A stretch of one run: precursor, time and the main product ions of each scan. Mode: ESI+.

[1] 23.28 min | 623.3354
strong (>30%): 303.230
medium (5-30%): 91.057 132.088 133.100 159.111 201.169 257.210 262.156 263.134 267.199 289.221 291.131 301.213 304.232 305.242 319.216 321.138 565.373 566.336 589.446 605.445 607.467

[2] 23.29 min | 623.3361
strong (>30%): 131.085 133.112 301.215 303.231 321.126 565.349 605.446 607.483
medium (5-30%): 95.085 273.205 287.214 289.250 304.233 322.182 566.341 589.466 606.476

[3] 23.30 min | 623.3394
strong (>30%): 133.099 303.235 304.230 565.365
medium (5-30%): 191.203 262.992 263.123 317.320 321.130 321.191 322.140 566.346 571.446 589.438 605.457 606.452 607.465 607.530

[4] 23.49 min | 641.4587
strong (>30%): 577.457 623.460 641.468
medium (5-30%): 175.152 257.224 259.234 267.263 303.228 319.214 320.199 559.427 577.588 578.473 579.446 587.447 595.464 596.456 605.443 622.458 624.467 624.597 625.454

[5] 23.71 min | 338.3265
strong (>30%): 69.070 71.084 81.070 83.086 85.100 95.085 97.101 100.076 109.100 111.116 114.092 121.101
medium (5-30%): 67.054 79.052 86.059 93.069 97.064 123.116 128.105 135.115 139.111 149.128

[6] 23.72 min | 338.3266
strong (>30%): 69.069 71.085 81.069 83.085 85.100 95.084 97.101 100.075 109.099 111.116 114.092 121.101 135.116
medium (5-30%): 86.059 97.063 107.087 111.080 123.117 125.096 125.134 128.107 149.133

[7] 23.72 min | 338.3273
strong (>30%): 69.068 71.085 83.084 95.085 97.101 100.075 114.090 135.116
medium (5-30%): 67.052 81.070 85.101 86.058 93.068 97.065 107.085 109.100 111.080 111.117 121.100 125.096 128.103 149.131

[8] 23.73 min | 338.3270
strong (>30%): 69.070 71.086 81.070 83.084 95.085 97.100 100.075 109.100 111.080 111.116 114.090 135.117
medium (5-30%): 67.053 85.101 86.060 97.065 121.101 123.114 125.097 128.105 142.123 149.132

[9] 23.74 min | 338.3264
strong (>30%): 69.069 71.085 81.070 83.085 95.084 97.062 97.101 100.076 111.080 111.116 114.091 121.100
medium (5-30%): 85.102 86.059 107.085 109.102 123.116 125.094 128.107 135.116 139.113 149.133

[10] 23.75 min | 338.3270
strong (>30%): 69.069 71.084 83.085 95.086 97.101 109.101 111.115 114.091
medium (5-30%): 81.069 85.100 86.058 93.070 97.065 100.078 111.080 121.100 123.116 125.096 135.115 149.132 156.136 163.149

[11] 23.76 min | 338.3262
strong (>30%): 69.069 71.083 81.069 83.085 95.084 97.101 111.115 114.090 135.116
medium (5-30%): 67.053 85.100 86.060 97.064 100.077 107.086 109.101 111.079 121.101 123.116 128.110 142.121 149.134

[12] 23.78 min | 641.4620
strong (>30%): 259.239 287.235 305.245 319.226 623.460
medium (5-30%): 109.103 135.114 149.134 195.143 209.149 260.247 291.230 303.224 306.248 320.226 577.449 578.453 595.470 596.465 605.502 624.464 625.458

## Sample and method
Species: Eremophila rotundifolia
Mass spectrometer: micrOTOF-Q II
This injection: phylogenetic clade: h11; material: leaf extract; setting: eremean
Dataset: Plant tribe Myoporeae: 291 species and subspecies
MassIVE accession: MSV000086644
